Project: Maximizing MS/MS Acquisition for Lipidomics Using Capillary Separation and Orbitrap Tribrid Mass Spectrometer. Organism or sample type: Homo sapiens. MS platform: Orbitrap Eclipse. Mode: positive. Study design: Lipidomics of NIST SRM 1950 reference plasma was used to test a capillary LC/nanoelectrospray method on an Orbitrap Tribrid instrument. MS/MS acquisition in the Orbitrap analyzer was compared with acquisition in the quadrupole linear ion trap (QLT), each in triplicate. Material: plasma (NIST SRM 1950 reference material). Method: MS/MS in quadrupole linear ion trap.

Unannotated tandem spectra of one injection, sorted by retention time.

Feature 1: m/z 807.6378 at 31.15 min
86.086:0.065,
184.082:1.000,
185.002:0.153,
624.652:0.235,
748.591:0.103

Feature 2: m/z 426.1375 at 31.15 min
71.035:0.097,
99.098:0.067,
101.062:0.169,
108.929:0.053,
123.129:0.066,
184.122:0.061,
210.080:0.062,
228.965:0.372,
271.133:0.107,
285.248:0.049,
349.134:0.057,
355.786:1.000,
367.199:0.044,
383.984:0.124,
391.304:0.079,
394.177:0.055

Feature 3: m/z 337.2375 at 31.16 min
57.013:1.000,
68.985:0.600,
81.098:0.947,
82.976:0.717,
87.017:0.574,
97.090:0.580,
109.059:0.527,
121.147:0.403,
137.052:0.570,
161.128:0.556,
175.098:0.742,
221.111:0.939,
231.226:0.515,
238.986:0.540,
248.980:0.804,
249.312:0.627,
259.193:0.381,
277.153:0.912

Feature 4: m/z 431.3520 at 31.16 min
57.016:0.204,
71.097:0.089,
72.994:0.167,
85.072:0.073,
91.041:0.133,
139.073:0.074,
148.911:0.093,
151.073:0.166,
165.004:0.179,
167.093:1.000,
179.073:0.140,
192.990:0.109,
203.219:0.091,
207.067:0.113,
327.035:0.073,
343.046:0.102,
358.982:0.088,
361.070:0.537

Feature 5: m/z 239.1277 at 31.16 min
44.912:0.351,
54.972:0.113,
56.957:0.333,
71.059:0.128,
73.054:0.384,
81.025:0.196,
83.058:0.125,
85.054:0.127,
89.085:0.262,
90.961:0.597,
95.088:0.200,
104.987:0.249,
108.994:0.123,
123.137:0.173,
133.116:0.123,
137.159:0.109,
161.057:0.122,
221.003:1.000

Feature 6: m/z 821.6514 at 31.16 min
86.098:0.101,
184.039:1.000,
185.012:0.135,
638.632:0.448,
762.613:0.400

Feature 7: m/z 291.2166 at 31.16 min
56.920:0.706,
80.988:0.263,
85.053:0.398,
95.037:0.352,
105.080:0.237,
121.013:1.000,
123.147:0.384,
134.999:0.251,
147.058:0.220,
149.063:0.271,
151.090:0.235,
161.144:0.210,
178.882:0.429,
197.018:0.309,
199.219:0.223,
231.146:0.247,
249.067:0.212,
273.252:0.445

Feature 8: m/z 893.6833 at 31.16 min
86.072:0.097,
146.892:0.052,
184.061:1.000,
185.135:0.112,
625.329:0.042,
625.639:0.174,
652.657:0.072,
749.560:0.109,
808.441:0.098,
808.755:0.065

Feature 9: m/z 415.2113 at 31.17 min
73.007:0.042,
119.140:1.000,
120.062:0.686,
345.053:0.059,
345.990:0.132

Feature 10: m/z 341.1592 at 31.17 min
54.949:0.158,
57.001:0.128,
71.098:0.069,
73.046:0.555,
81.061:0.049,
91.002:0.527,
99.061:1.000,
325.044:0.165

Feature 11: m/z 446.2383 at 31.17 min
73.017:0.199,
73.999:0.049,
90.992:0.135,
99.020:1.000,
148.962:0.091,
150.051:0.061,
167.017:0.106,
168.057:0.055,
185.143:0.056,
203.080:0.180,
204.121:0.162,
225.048:0.055,
269.120:0.064,
325.976:0.053,
341.972:0.095,
358.883:0.077,
359.217:0.041,
359.965:0.567

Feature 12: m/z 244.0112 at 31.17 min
54.958:0.757,
72.967:0.199,
83.040:1.000,
111.968:0.066,
159.911:0.142,
215.979:0.082

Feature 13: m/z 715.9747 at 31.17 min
357.737:0.352,
384.829:0.445,
385.867:0.791,
426.745:0.441,
427.881:1.000,
441.843:0.304,
468.817:0.267,
469.885:0.914,
484.889:0.589,
510.881:0.250,
511.964:0.968,
515.853:0.538,
543.850:0.360,
564.965:0.267,
565.911:0.290,
579.918:0.651,
592.948:0.339,
607.076:0.552

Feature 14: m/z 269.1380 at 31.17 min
54.955:0.429,
55.943:0.110,
56.933:0.201,
70.961:0.137,
95.066:0.061,
99.032:1.000,
100.039:0.655,
158.162:0.103,
167.941:0.055,
228.058:0.066,
252.072:0.044

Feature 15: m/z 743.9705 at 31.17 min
184.062:0.711,
184.984:0.105,
264.262:0.393,
286.278:0.649,
364.388:0.195,
386.725:0.057,
414.673:0.060,
429.925:0.070,
456.853:0.148,
471.783:0.109,
498.847:0.064,
513.737:0.127,
539.959:0.056,
541.023:0.266,
580.659:0.063,
586.620:1.000,
604.641:0.902,
622.853:0.307

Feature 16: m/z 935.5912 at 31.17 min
104.023:0.168,
205.969:0.042,
305.971:1.000,
307.000:0.047,
650.700:0.045,
667.669:0.135,
758.561:0.119,
791.767:0.196,
850.898:0.042

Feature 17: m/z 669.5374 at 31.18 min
501.417:0.113,
557.411:1.000,
613.546:0.450

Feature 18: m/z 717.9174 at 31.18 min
184.039:1.000,
386.704:0.384,
400.714:0.184,
401.721:0.244,
428.756:0.530,
443.853:0.136,
470.798:0.591,
486.091:0.156,
495.851:0.197,
512.874:0.519,
523.917:0.336,
544.930:0.218,
551.885:0.150,
565.921:0.137,
566.734:0.149,
581.013:0.420,
593.948:0.188,
608.018:0.247

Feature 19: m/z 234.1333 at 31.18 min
57.019:1.000,
81.062:0.043,
95.062:0.094,
101.072:0.047,
107.116:0.047,
109.140:0.048,
123.127:0.090,
147.050:0.044,
175.094:0.066,
179.079:0.980,
207.062:0.045,
217.124:0.062

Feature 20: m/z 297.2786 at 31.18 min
54.909:0.214,
57.019:0.193,
69.075:0.110,
71.043:0.112,
72.983:0.233,
81.042:0.083,
83.098:0.114,
91.001:0.197,
93.111:0.116,
97.034:0.181,
111.081:0.068,
225.069:0.316,
225.988:0.121,
226.948:1.000,
229.007:0.107,
279.228:0.091,
281.160:0.071,
282.999:0.167

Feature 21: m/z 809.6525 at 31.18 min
146.972:0.090,
184.052:1.000,
185.043:0.137,
604.520:0.064,
626.601:0.675,
750.642:0.449

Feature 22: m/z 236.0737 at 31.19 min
56.012:0.147,
57.043:0.290,
58.039:0.134,
59.000:0.069,
77.016:0.092,
95.006:0.455,
102.041:0.051,
103.991:0.203,
105.102:0.104,
133.078:0.051,
135.095:0.074,
141.027:0.517,
179.129:0.066,
179.982:0.276,
200.065:0.044,
208.157:0.053,
218.987:1.000

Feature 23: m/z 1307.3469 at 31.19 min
183.937:0.104,
314.251:0.082,
452.722:0.095,
503.688:0.107,
504.143:0.388,
548.047:1.000,
620.956:0.097,
655.356:0.090,
666.674:0.102,
687.526:0.111,
705.062:0.075,
723.241:0.152,
750.261:0.090,
774.113:0.121,
835.486:0.194,
835.812:0.088,
978.172:0.074,
1089.567:0.101

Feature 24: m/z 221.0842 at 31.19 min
57.005:0.059,
72.978:0.206,
75.005:0.073,
90.980:0.184,
92.962:0.095,
121.111:0.051,
135.067:0.047,
148.966:1.000,
177.010:0.051,
181.108:0.046,
209.001:0.066

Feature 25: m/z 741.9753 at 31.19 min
184.061:1.000,
399.932:0.048,
411.830:0.048,
426.733:0.093,
453.463:0.044,
453.868:0.064,
468.694:0.045,
469.236:0.056,
495.655:0.063,
496.015:0.062,
510.685:0.081,
511.281:0.041,
537.877:0.150,
619.913:0.209

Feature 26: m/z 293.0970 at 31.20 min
56.960:0.091,
58.981:0.062,
68.951:0.064,
70.998:0.042,
81.099:0.048,
83.070:0.045,
101.086:0.645,
119.130:0.044,
120.998:0.061,
123.058:1.000,
149.023:0.268,
181.209:0.055,
192.902:0.048,
196.974:0.089,
209.265:0.049,
233.031:0.053,
237.225:0.067,
275.151:0.163

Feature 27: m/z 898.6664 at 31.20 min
86.023:0.076,
146.985:0.166,
183.968:0.048,
693.699:0.132,
715.670:0.522,
839.610:1.000

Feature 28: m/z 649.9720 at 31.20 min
184.049:0.338,
263.971:0.299,
265.126:0.675,
423.859:0.232,
438.684:0.212,
440.056:0.324,
464.555:0.234,
465.895:0.785,
481.011:0.240,
482.666:0.198,
508.038:1.000,
511.952:0.201,
522.682:0.266,
549.787:0.584,
550.134:0.788,
585.549:0.222,
631.774:0.292,
632.400:0.234

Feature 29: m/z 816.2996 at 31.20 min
86.116:0.048,
184.085:1.000,
185.057:0.168,
186.057:0.120,
355.014:0.050,
636.694:0.111

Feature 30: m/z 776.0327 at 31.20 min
184.039:0.814,
315.281:0.622,
316.291:0.844,
356.653:0.202,
384.775:0.525,
400.744:0.237,
426.696:0.498,
468.872:0.536,
483.881:0.446,
510.927:1.000,
514.854:0.451,
542.900:0.502,
553.023:0.184,
578.941:0.552,
591.974:0.174,
606.037:0.426,
652.630:0.174,
716.017:0.689

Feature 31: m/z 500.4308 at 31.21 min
58.980:0.053,
74.064:1.000,
203.151:0.193,
388.158:0.068,
444.239:0.074

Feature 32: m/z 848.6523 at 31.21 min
86.064:0.069,
184.065:1.000,
789.620:0.086

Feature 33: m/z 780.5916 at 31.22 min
86.075:0.215,
146.939:0.415,
184.034:0.973,
575.562:0.304,
597.512:1.000,
721.566:0.479,
780.591:0.332

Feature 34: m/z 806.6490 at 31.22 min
86.063:0.063,
146.973:0.043,
184.071:1.000,
623.528:0.130,
747.564:0.068

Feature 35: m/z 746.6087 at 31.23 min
184.061:1.000,
185.117:0.175,
287.304:0.055,
606.633:0.049,
623.500:0.066

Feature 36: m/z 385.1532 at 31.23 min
73.049:0.264,
91.010:0.282,
148.929:0.354,
150.988:0.128,
166.958:0.252,
221.190:0.263,
222.078:0.116,
223.072:0.383,
225.086:0.637,
226.172:0.194,
227.037:1.000,
228.989:0.219,
239.121:0.264,
241.002:0.355,
297.114:0.146,
299.120:0.317,
301.019:0.316,
359.005:0.102

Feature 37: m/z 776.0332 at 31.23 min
184.064:0.489,
386.729:0.347,
428.835:0.868,
443.802:0.297,
444.867:0.319,
470.828:0.818,
485.653:0.289,
512.751:0.324,
513.077:0.542,
516.688:0.443,
528.902:0.355,
544.817:0.884,
555.047:0.260,
580.732:0.408,
593.872:0.387,
594.470:0.315,
608.040:0.666,
717.921:1.000

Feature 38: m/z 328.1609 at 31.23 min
56.992:0.127,
71.035:0.052,
91.098:0.085,
94.906:0.066,
99.056:0.165,
152.910:0.046,
209.056:0.041,
220.743:0.115,
221.135:0.540,
225.001:0.477,
225.988:0.042,
227.145:0.054,
234.003:0.074,
239.029:1.000,
243.136:0.042,
251.043:0.045,
252.130:0.077,
310.098:0.063

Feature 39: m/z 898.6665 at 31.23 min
85.112:0.067,
87.005:0.055,
104.996:0.041,
146.896:0.257,
184.084:0.302,
185.010:0.085,
324.916:0.091,
555.363:0.042,
679.808:0.052,
694.568:0.136,
694.878:0.078,
716.671:0.599,
717.094:0.090,
839.636:0.089,
840.636:1.000

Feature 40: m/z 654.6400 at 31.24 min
264.273:0.212,
265.248:0.091,
282.232:0.296,
300.235:0.290,
354.346:0.078,
512.848:0.041,
554.919:0.041,
581.129:0.077,
618.625:0.121,
636.648:1.000,
637.252:0.114,
654.648:0.755

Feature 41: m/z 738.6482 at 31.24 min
184.036:1.000,
185.087:0.266,
186.052:0.068,
467.299:0.078,
467.694:0.045,
599.499:0.135

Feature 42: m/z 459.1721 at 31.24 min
72.974:0.338,
97.031:0.214,
149.079:0.714,
150.050:0.295,
159.018:0.887,
167.064:0.508,
221.086:0.685,
221.824:0.168,
222.216:0.419,
225.004:0.915,
225.976:0.787,
239.113:0.716,
240.017:0.581,
282.039:0.188,
299.088:0.413,
300.045:0.698,
370.008:0.207,
383.304:1.000

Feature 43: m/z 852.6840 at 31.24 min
183.981:1.000,
185.041:0.200,
186.007:0.054,
671.467:0.062

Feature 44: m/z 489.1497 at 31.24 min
95.091:0.105,
105.042:1.000,
119.099:0.206,
123.011:0.689,
134.947:0.107,
228.954:0.088,
241.089:0.179,
243.089:0.113,
288.940:0.113,
377.227:0.300,
385.005:0.115,
391.879:0.088,
400.945:0.188,
411.172:0.272,
419.048:0.478,
429.371:0.155,
454.291:0.091,
471.449:0.089

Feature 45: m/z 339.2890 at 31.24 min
54.968:0.211,
56.973:0.450,
67.023:0.152,
69.045:0.418,
71.047:0.193,
81.073:0.279,
83.078:0.403,
85.047:0.151,
95.056:0.296,
97.103:0.461,
98.075:0.110,
109.067:0.215,
111.109:0.236,
121.066:0.209,
135.122:0.241,
149.039:0.105,
283.155:0.144,
339.292:1.000

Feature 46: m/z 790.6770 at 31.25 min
184.071:1.000,
185.109:0.238,
186.083:0.107,
790.682:0.091

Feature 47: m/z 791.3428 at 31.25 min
184.110:1.000,
185.127:0.040,
264.219:0.290,
314.277:0.103,
315.347:0.215,
493.358:0.077,
733.554:0.065,
775.278:0.079

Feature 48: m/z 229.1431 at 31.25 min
55.030:0.101,
57.060:0.054,
69.053:0.183,
83.083:0.070,
88.102:0.069,
94.910:0.060,
100.102:1.000,
108.109:0.094,
114.086:0.137,
114.999:0.042,
151.037:0.069,
183.155:0.059

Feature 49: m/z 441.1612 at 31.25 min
81.097:0.043,
83.087:0.049,
99.013:1.000,
109.137:0.100,
111.049:0.045,
158.959:0.147,
181.032:0.069,
265.176:0.052,
315.176:0.104,
329.122:0.070,
352.154:0.316,
356.740:0.154,
381.344:0.133,
385.275:0.057

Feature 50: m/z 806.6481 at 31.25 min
86.102:0.065,
146.996:0.067,
184.096:1.000,
603.565:0.049,
625.577:0.171,
749.572:0.088

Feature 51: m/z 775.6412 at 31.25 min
86.121:0.186,
146.965:0.465,
184.055:1.000,
185.026:0.176,
314.336:0.253,
315.323:0.505,
510.841:0.076,
570.634:0.332,
592.611:0.777,
651.529:0.042,
715.886:0.052,
716.558:0.467

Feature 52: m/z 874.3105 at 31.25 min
184.060:0.307,
314.322:1.000,
691.610:0.116,
815.594:0.290

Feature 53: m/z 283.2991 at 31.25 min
54.970:0.107,
88.097:0.389,
142.059:1.000

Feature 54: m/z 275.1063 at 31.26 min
71.034:0.150,
81.078:0.107,
95.036:0.264,
104.997:1.000,
107.069:0.125,
109.083:0.232,
121.091:0.134,
123.074:0.397,
135.100:0.120,
137.049:0.118,
149.041:0.197,
165.073:0.179,
186.996:0.142,
197.089:0.706,
201.199:0.126,
214.979:0.124,
217.141:0.169,
257.034:0.293

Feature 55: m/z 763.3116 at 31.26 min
86.093:0.050,
184.025:1.000,
185.076:0.323,
185.990:0.203,
286.277:0.101

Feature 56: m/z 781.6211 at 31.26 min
86.103:0.210,
147.005:0.463,
147.938:0.044,
184.039:0.969,
185.006:0.122,
575.566:0.041,
576.614:0.278,
597.531:0.133,
598.657:1.000,
721.528:0.052,
722.531:0.654

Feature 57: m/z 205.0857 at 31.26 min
54.930:0.626,
56.970:0.435,
95.971:0.201,
108.009:0.310,
119.098:0.361,
119.959:0.261,
121.148:0.243,
122.152:0.844,
123.969:0.267,
132.998:0.443,
135.081:0.300,
146.152:0.207,
149.057:0.326,
149.901:0.988,
164.084:0.345,
165.049:1.000,
177.977:0.549,
188.176:0.559

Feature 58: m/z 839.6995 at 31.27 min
184.091:1.000,
185.123:0.083,
655.711:0.044,
656.710:0.178,
780.652:0.200

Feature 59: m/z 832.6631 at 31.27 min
86.088:0.155,
146.967:0.180,
184.082:0.798,
341.398:0.050,
627.584:0.097,
649.573:1.000,
773.556:0.351

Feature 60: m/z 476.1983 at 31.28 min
123.131:0.378,
141.972:0.993,
149.126:0.360,
166.980:0.255,
168.979:0.266,
202.172:0.346,
223.205:0.320,
224.105:0.343,
225.951:0.505,
227.053:0.344,
228.050:0.436,
240.064:0.594,
240.895:0.364,
241.998:0.240,
298.148:0.326,
301.007:0.269,
302.104:0.439,
372.129:1.000

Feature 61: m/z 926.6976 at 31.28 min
86.068:0.154,
95.077:0.065,
147.001:0.293,
184.130:0.051,
721.789:0.281,
743.726:0.727,
744.302:0.055,
867.700:1.000

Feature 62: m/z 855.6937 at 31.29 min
86.088:0.070,
184.081:1.000,
185.100:0.278,
186.000:0.135

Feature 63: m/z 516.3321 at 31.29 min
73.955:0.066,
88.116:0.050,
89.066:0.047,
90.110:0.051,
100.125:0.043,
102.095:1.000,
109.039:0.087,
119.093:0.307,
120.950:0.050,
127.118:0.073,
327.131:0.248,
355.365:0.356,
359.007:0.048,
390.911:0.051,
404.123:0.103,
414.954:0.068,
480.281:0.046,
498.371:0.049

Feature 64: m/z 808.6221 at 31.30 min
147.013:0.068,
184.039:1.000,
603.560:0.044,
625.640:0.187,
749.607:0.094

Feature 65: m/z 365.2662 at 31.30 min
56.984:0.129,
69.068:0.059,
81.022:0.109,
82.986:0.141,
85.064:0.076,
91.102:0.053,
95.019:0.146,
97.096:0.059,
100.920:0.080,
111.111:0.107,
123.061:0.134,
223.239:0.072,
224.130:0.054,
241.970:0.054,
264.042:0.057,
298.023:0.081,
347.163:0.182,
365.264:1.000

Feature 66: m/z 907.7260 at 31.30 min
86.046:0.067,
184.064:1.000,
185.110:0.355,
186.083:0.190

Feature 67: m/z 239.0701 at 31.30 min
44.936:0.286,
56.942:0.355,
71.034:0.102,
73.098:0.361,
81.057:0.096,
89.068:0.258,
91.100:0.530,
95.005:0.134,
97.097:0.097,
105.007:0.243,
109.061:0.113,
123.002:0.128,
133.057:0.128,
149.063:0.084,
163.034:0.085,
165.048:0.092,
197.143:0.110,
221.100:1.000

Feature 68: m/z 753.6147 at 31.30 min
184.011:1.000,
185.013:0.272,
186.039:0.105,
570.587:0.063

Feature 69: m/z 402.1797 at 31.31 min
73.022:0.147,
99.036:0.446,
100.106:0.185,
149.057:0.195,
150.009:0.117,
167.055:0.198,
171.215:0.204,
221.131:0.403,
222.121:0.431,
225.065:0.775,
226.004:1.000,
239.050:0.430,
239.997:0.517,
295.080:0.223,
296.097:0.786,
299.059:0.171,
300.028:0.355,
314.099:0.208

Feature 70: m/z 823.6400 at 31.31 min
86.086:0.091,
147.013:0.062,
184.075:0.141,
640.680:1.000,
764.678:0.711

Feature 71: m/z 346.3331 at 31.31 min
54.897:0.439,
56.965:0.805,
66.943:0.419,
68.986:0.474,
73.074:0.296,
81.041:0.488,
83.092:0.883,
93.079:0.277,
97.053:0.575,
99.009:1.000,
102.104:0.501,
107.110:0.320,
109.096:0.374,
121.071:0.900,
123.138:0.264,
149.001:0.301,
246.158:0.482,
318.091:0.374

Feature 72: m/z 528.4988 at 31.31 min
85.014:0.082,
102.125:1.000,
104.072:0.136,
184.005:0.236,
469.167:0.042,
510.542:0.044

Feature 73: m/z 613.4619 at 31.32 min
69.075:0.057,
95.039:0.093,
109.066:0.057,
121.118:0.055,
123.121:0.057,
263.171:0.058,
264.214:0.181,
265.233:0.194,
313.328:0.502,
314.260:0.435,
339.324:0.345,
340.235:0.476,
389.273:0.084,
445.279:0.263,
500.398:0.079,
501.299:0.279,
557.474:0.372,
578.539:1.000

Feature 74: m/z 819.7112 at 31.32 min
184.035:1.000,
185.035:0.205,
186.063:0.160,
636.587:0.055,
760.541:0.065
